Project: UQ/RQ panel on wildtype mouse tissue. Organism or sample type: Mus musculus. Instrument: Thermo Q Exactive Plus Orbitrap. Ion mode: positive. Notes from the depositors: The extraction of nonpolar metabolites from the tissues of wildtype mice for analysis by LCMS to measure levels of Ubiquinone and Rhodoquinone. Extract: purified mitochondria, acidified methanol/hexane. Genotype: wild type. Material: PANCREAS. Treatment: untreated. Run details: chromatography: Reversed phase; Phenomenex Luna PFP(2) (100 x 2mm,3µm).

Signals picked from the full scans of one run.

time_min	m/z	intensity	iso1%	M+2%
6.40	926.809	3.3e4	-	-
6.41	903.733	8.3e4	56	20
6.41	919.708	7.4e4	74	52
6.41	790.628	4.2e4	-	-
6.44	872.773	1.0e5	60	-
6.44	877.710	5.0e4	41	-
6.44	894.698	3.2e4	84	-
6.46	771.637	3.8e4	74	-
6.46	732.559	3.2e4	-	-
6.49	820.748	4.3e4	62	54
6.50	714.590	4.9e4	-	-
6.50	820.737	4.4e4	60	-
6.51	835.580	3.8e4	-	-
6.51	895.713	3.3e4	-	-
6.53	790.633	3.5e4	-	-
6.54	742.620	5.5e4	61	-
6.54	846.762	3.7e4	56	-
6.60	612.556	8.9e4	37	-
6.62	890.646	3.7e4	-	-
6.62	730.554	3.6e4	-	-
6.62	730.436	3.5e4	-	-
6.62	900.753	3.1e4	-	-
6.64	636.597	5.6e4	-	-
6.64	626.575	5.4e4	45	-
6.64	635.464	3.4e4	-	-
6.65	692.616	6.2e4	48	-
6.65	790.624	3.8e4	-	-
6.65	732.550	3.2e4	-	-
6.67	611.577	7.7e4	-	-
6.67	637.597	4.0e4	-	-
6.68	608.606	4.1e4	-	-
6.72	694.633	1.0e5	49	-
6.72	654.606	9.2e4	-	-
6.72	636.587	6.9e4	-	-
6.73	836.577	3.6e4	-	-
6.75	609.609	3.6e4	-	-
6.79	636.598	6.8e4	53	-
6.79	655.609	4.3e4	-	-
6.79	624.598	4.2e4	51	-
6.84	608.604	3.6e4	-	-
6.86	876.719	6.9e4	72	-
6.86	667.620	5.5e4	-	-
6.86	608.616	3.8e4	-	-
6.89	613.615	9.2e4	-	-
6.89	880.621	3.8e4	-	-
6.91	631.637	4.6e4	-	-
6.92	926.808	3.4e4	-	-
6.93	900.804	9.9e4	62	-
6.93	921.726	5.5e4	68	-
6.93	905.759	4.7e4	52	-
6.93	902.830	3.3e4	38	-
6.94	895.712	5.6e4	74	-
6.95	874.789	9.3e4	64	-
6.96	879.626	4.3e4	-	-
6.97	876.811	3.2e4	-	-
7.00	869.694	7.2e4	59	26
7.00	686.399	5.0e4	-	-
7.00	843.686	4.5e4	46	24
7.00	880.612	4.4e4	-	-
7.01	853.727	8.8e4	56	25
7.01	827.711	5.4e4	64	18
7.02	822.757	8.2e4	55	-
7.11	611.576	5.9e4	-	-
7.11	686.543	3.2e4	-	-
7.14	698.657	6.2e4	-	-
7.16	665.625	3.7e4	-	-
7.20	604.606	3.1e4	-	-
7.21	664.625	8.4e4	-	-
7.21	682.634	7.9e4	49	-
7.21	648.631	4.0e4	44	-
7.21	836.584	3.4e4	-	-
7.22	610.614	7.3e4	42	-
7.22	832.650	3.7e4	-	-
7.23	631.637	5.2e4	-	-
7.23	652.631	4.4e4	52	-
7.24	880.636	7.4e4	39	18
7.28	686.396	5.1e4	-	-
7.35	686.402	4.4e4	-	-
7.37	611.633	3.1e4	-	-
7.54	902.830	4.9e4	57	-
7.57	876.806	5.8e4	-	-
7.61	881.767	3.4e4	58	-
7.62	897.730	4.8e4	-	-
7.62	877.813	3.6e4	-	-
7.66	850.789	1.1e5	-	-
7.67	871.717	7.0e4	54	25
7.67	730.426	3.9e4	-	-
7.68	855.743	8.9e4	58	-
7.70	851.795	6.1e4	-	-
7.73	730.424	3.2e4	-	-
7.77	631.624	3.1e4	-	-
7.79	626.668	3.9e4	-	-
7.83	824.778	3.0e4	71	-
7.84	631.640	3.4e4	-	-
7.91	730.566	3.9e4	-	-
7.93	835.585	4.0e4	-	-
7.93	631.625	3.0e4	-	-
7.95	686.406	4.2e4	-	-
7.98	610.630	7.4e4	-	-
8.03	611.633	3.4e4	-	-
8.04	638.649	3.2e4	-	-
8.04	748.546	3.0e4	-	-
8.05	642.511	3.3e4	-	-
8.07	611.634	3.1e4	-	-
8.10	686.397	3.6e4	-	-
8.10	836.585	3.2e4	-	-
8.11	686.407	4.0e4	-	-
8.11	879.612	3.1e4	-	-
8.13	611.636	3.1e4	-	-
8.14	614.484	3.7e4	-	-
8.15	787.611	3.3e4	-	-
8.15	638.642	3.1e4	-	-
8.16	610.631	7.2e4	-	-
8.17	686.400	4.0e4	-	-
8.17	615.573	9.8e4	-	-
8.17	611.621	3.2e4	-	-
8.20	730.424	3.7e4	-	-
8.21	774.592	3.2e4	-	-
8.21	890.649	3.9e4	-	-
8.21	836.585	3.2e4	-	-
8.21	611.620	3.4e4	-	-
8.22	610.617	6.9e4	-	-
8.24	686.402	4.4e4	-	-
8.24	615.572	8.8e4	-	-
8.26	610.631	6.0e4	-	-
8.27	615.573	9.0e4	-	-
8.28	835.580	3.7e4	-	-
8.33	835.585	3.4e4	-	-
8.34	615.573	9.6e4	-	-
8.35	658.511	3.2e4	-	-
8.36	686.409	4.2e4	-	-
8.36	666.632	3.4e4	-	-
8.36	836.584	3.2e4	-	-
8.37	679.485	3.5e4	-	-
8.37	730.424	3.4e4	-	-
8.38	812.622	3.6e4	-	-
8.38	615.586	9.1e4	-	-
8.38	836.575	3.2e4	-	-
8.43	686.412	3.6e4	-	-
8.44	836.585	3.3e4	-	-
8.44	686.398	3.9e4	-	-
8.44	638.617	5.2e4	-	-
8.46	723.510	3.6e4	-	-
8.47	832.651	3.5e4	57	-
8.49	638.616	5.9e4	-	-
8.49	748.546	3.1e4	-	-
8.49	615.573	9.6e4	-	-
8.53	686.398	4.0e4	-	-
8.54	666.637	6.1e4	-	-
8.55	686.406	4.8e4	-	-
8.55	836.581	3.1e4	63	-
8.55	879.620	4.1e4	-	-
8.55	840.526	3.4e4	-	-
8.55	730.567	4.2e4	-	-
8.55	832.650	3.2e4	-	-
8.55	878.820	4.9e4	63	-
8.57	730.424	3.6e4	-	-
8.59	615.573	9.9e4	-	-
8.61	610.616	7.3e4	-	-
8.62	788.890	3.1e4	-	-
8.63	615.585	9.1e4	-	-
8.63	610.632	6.7e4	-	-
8.63	879.621	3.4e4	-	-
8.66	610.617	6.7e4	-	-
8.67	879.812	3.1e4	-	-
8.67	658.510	3.4e4	-	-
8.68	836.582	3.2e4	-	-
8.68	730.424	3.4e4	-	-
8.73	610.632	7.1e4	-	-
8.73	686.395	3.8e4	-	-
8.78	748.546	3.2e4	-	-
8.78	879.625	3.1e4	-	-
8.80	610.617	6.6e4	-	-
8.80	642.512	3.6e4	-	-
8.82	686.407	4.4e4	-	-
8.82	730.558	3.5e4	-	-
8.82	737.554	3.3e4	-	-
8.82	611.621	3.2e4	-	-
8.82	730.434	3.4e4	-	-
8.84	730.567	3.9e4	-	-
8.85	906.852	4.8e4	-	-
8.85	638.618	3.7e4	-	-
8.88	686.398	4.3e4	-	-
8.90	610.632	8.1e4	41	-
8.92	686.407	4.3e4	-	-
8.94	836.586	3.9e4	-	-
8.94	614.485	3.3e4	-	-
8.95	642.512	4.0e4	-	-
8.96	686.396	3.7e4	-	-
8.97	611.634	3.0e4	-	-
8.98	610.618	7.0e4	-	-
9.01	611.621	3.3e4	-	-
9.01	610.631	7.7e4	-	-
9.02	635.464	3.5e4	-	-
9.02	812.623	3.3e4	-	-
9.04	686.399	4.0e4	-	-
9.06	611.623	3.1e4	-	-
9.07	638.644	3.1e4	-	-
9.08	879.617	3.2e4	-	-
9.09	730.424	3.6e4	-	-
9.09	895.724	3.5e4	-	-
9.10	611.635	3.5e4	-	-
9.10	686.406	4.4e4	-	-
9.12	737.554	3.1e4	-	-
9.12	686.400	4.2e4	-	-
9.12	638.644	3.2e4	-	-
9.14	835.584	3.2e4	-	-
9.20	836.583	3.3e4	-	-
9.20	638.619	3.1e4	-	-
9.21	611.635	3.2e4	-	-
9.22	934.883	3.7e4	-	-
9.22	638.643	3.2e4	-	-
9.23	686.405	4.4e4	-	-
9.24	686.399	3.3e4	-	-
9.26	638.641	3.1e4	-	-
9.26	879.617	3.3e4	-	-
9.30	638.648	3.8e4	-	-
9.31	686.408	3.3e4	-	-
9.33	611.634	3.6e4	-	-
9.34	686.408	3.8e4	-	-
9.37	730.424	3.8e4	-	-
9.37	631.537	3.1e4	-	-
9.38	638.645	3.2e4	-	-
9.42	614.484	3.3e4	-	-
9.43	836.578	3.2e4	-	-
9.43	638.642	3.1e4	-	-
9.43	895.724	3.1e4	-	-
9.46	723.511	3.7e4	-	-
9.47	836.591	3.3e4	-	-
9.47	638.617	3.1e4	-	-
9.47	686.407	3.3e4	-	-
9.48	611.621	3.0e4	-	-
9.50	832.593	3.0e4	-	-
9.52	686.408	4.0e4	-	-
9.53	642.512	3.6e4	-	-
9.54	748.542	3.1e4	51	-
9.55	836.590	3.3e4	-	-
9.56	638.650	3.4e4	-	-
9.56	788.890	3.1e4	64	-
9.59	686.405	3.9e4	-	-
9.59	737.554	3.5e4	-	-
9.61	686.412	3.5e4	-	-
9.65	686.398	3.5e4	-	-
9.66	614.486	3.1e4	-	-
9.68	753.516	3.1e4	-	-
9.69	683.426	3.5e4	44	-
9.69	669.428	3.3e4	-	-
9.69	639.404	3.1e4	-	-
9.69	610.631	9.0e4	-	-
9.69	840.523	6.7e4	-	-
9.69	648.371	5.9e4	-	-
9.69	606.368	5.2e4	61	-
9.69	867.539	4.5e4	-	-
9.69	694.423	3.7e4	-	-
9.69	727.456	3.1e4	59	-
9.69	653.425	7.6e4	-	-
9.69	697.449	5.5e4	-	-
9.69	850.552	4.6e4	-	-
9.69	650.391	4.3e4	-	-
9.69	692.398	3.9e4	-	-
9.69	645.476	3.9e4	-	-
9.69	629.311	3.2e4	-	-
9.69	745.421	3.0e4	-	-
9.69	657.368	8.3e4	35	-
9.69	621.388	7.1e4	42	-
9.69	701.394	6.5e4	44	-
9.69	939.461	4.7e4	-	-
9.69	922.725	4.6e4	-	-
9.69	601.444	3.5e4	51	-
9.70	687.424	3.9e4	-	-
9.70	730.426	3.3e4	-	-
9.70	643.907	3.3e4	-	-
9.70	689.501	3.1e4	-	-
9.70	828.462	6.2e4	-	-
9.70	773.534	7.9e4	-	-
9.70	981.695	7.1e4	-	-
9.70	714.509	4.6e4	-	-
9.70	801.544	8.9e4	-	-
9.70	951.539	6.4e4	-	-
9.70	702.540	5.7e4	-	-
9.70	605.412	3.6e4	-	-
9.70	959.524	3.5e4	97	-
9.71	802.058	9.1e4	-	-
9.71	912.530	7.5e4	-	-
9.71	750.525	7.5e4	-	-
9.71	792.018	7.0e4	-	-
9.71	965.433	3.9e4	-	-
9.71	800.055	3.7e4	-	-
9.71	909.986	3.7e4	-	-
9.71	625.389	3.2e4	-	-
9.71	807.036	3.1e4	-	-
9.71	905.478	9.9e4	-	-
9.71	817.081	9.5e4	46	-
9.71	805.045	9.0e4	-	-
9.71	760.298	8.9e4	-	-
9.71	815.058	8.6e4	81	-
9.71	778.572	8.1e4	-	-
9.71	963.431	7.3e4	-	-
9.71	952.770	7.1e4	-	-
9.71	927.512	5.2e4	-	-
9.71	976.775	4.4e4	-	-
9.71	783.037	4.4e4	-	-
9.71	784.031	4.2e4	-	-
9.71	820.601	3.7e4	-	-
9.71	835.994	3.3e4	-	-
9.71	886.749	3.2e4	-	-
9.71	716.548	3.2e4	-	-
9.71	898.734	3.1e4	-	-
9.71	770.034	3.1e4	-	-
9.71	728.560	8.1e4	-	-
9.71	934.491	8.1e4	-	-
9.71	924.469	8.0e4	-	-
9.71	899.472	6.7e4	-	-
9.71	937.538	6.7e4	-	-
9.71	837.971	6.7e4	-	-
9.71	801.049	6.4e4	-	-
9.71	926.474	5.9e4	-	-
9.71	718.574	5.1e4	-	-
9.71	897.010	4.7e4	-	-
9.71	692.154	4.6e4	-	-
9.71	990.452	4.3e4	-	-
9.71	992.410	4.3e4	-	-
9.71	899.006	4.0e4	-	-
9.71	962.431	3.8e4	-	-
9.71	797.041	3.5e4	-	-
9.71	829.473	7.8e4	-	-
9.71	891.021	7.7e4	-	-
9.71	910.522	7.7e4	-	-
9.71	825.476	7.6e4	-	-
9.71	920.954	6.3e4	-	-
9.71	818.610	6.0e4	-	-
9.71	614.614	5.2e4	-	-
9.71	993.407	5.1e4	-	-
9.71	779.431	3.6e4	-	-
9.71	634.448	3.4e4	-	-
9.71	686.396	3.2e4	-	-
9.72	797.599	8.1e4	-	-
9.72	760.358	7.7e4	-	-
9.72	854.005	6.8e4	-	-
9.72	933.945	6.5e4	87	-
9.72	980.403	6.3e4	-	-
9.72	977.417	5.7e4	-	-
9.72	974.447	5.3e4	-	-
9.72	631.776	5.3e4	-	-
9.72	701.192	5.1e4	-	-
9.72	833.004	4.5e4	-	-
9.72	976.951	4.1e4	-	-
9.72	632.774	4.1e4	-	-
9.72	922.961	3.9e4	-	-
9.72	610.173	3.2e4	-	-
9.72	824.633	7.3e4	-	-
9.72	754.571	7.0e4	-	-
9.72	963.559	6.8e4	72	-
9.72	702.194	6.2e4	-	-
9.72	826.034	5.7e4	-	-
9.72	913.961	5.2e4	-	-
9.72	774.043	4.7e4	-	-
9.72	730.229	4.6e4	-	-
9.72	663.332	4.0e4	-	-
9.72	910.980	3.9e4	-	-
9.72	957.961	3.7e4	-	-
9.72	636.399	3.7e4	-	-
9.72	614.628	3.6e4	-	-
9.72	820.007	3.4e4	-	-
9.72	720.186	3.2e4	-	-
9.72	915.458	8.8e4	-	-
9.72	924.949	6.7e4	-	-
9.72	928.766	6.5e4	-	-
9.72	763.033	5.9e4	-	-
9.72	927.972	4.9e4	-	-
9.72	959.954	4.4e4	-	-
9.72	618.787	4.3e4	-	-
9.72	949.963	4.0e4	-	-
9.72	622.161	3.3e4	-	-
9.72	810.059	3.3e4	-	-
9.72	877.021	9.6e4	-	-
9.72	950.553	7.2e4	-	-
9.72	788.053	6.9e4	-	-
9.72	838.985	6.7e4	-	-
9.72	823.455	6.3e4	68	-
9.72	929.961	6.1e4	-	-
9.72	745.586	5.5e4	-	-
9.72	899.970	5.5e4	138	-
9.72	970.389	5.4e4	-	-
9.72	795.561	4.6e4	-	-
9.72	797.048	4.2e4	-	-
9.72	986.926	3.4e4	-	-
9.72	977.950	3.2e4	-	-
9.72	729.218	3.2e4	-	-
9.72	883.024	1.0e5	-	-
9.72	831.487	8.2e4	-	-
9.72	923.449	7.9e4	-	-
9.72	932.950	7.7e4	-	-
9.72	992.391	6.8e4	-	-
9.72	951.448	6.6e4	-	-
9.72	816.049	6.4e4	-	-
9.72	887.001	6.4e4	-	-
9.72	985.421	6.3e4	-	-
9.72	829.979	5.6e4	129	-
9.72	912.966	5.5e4	-	-
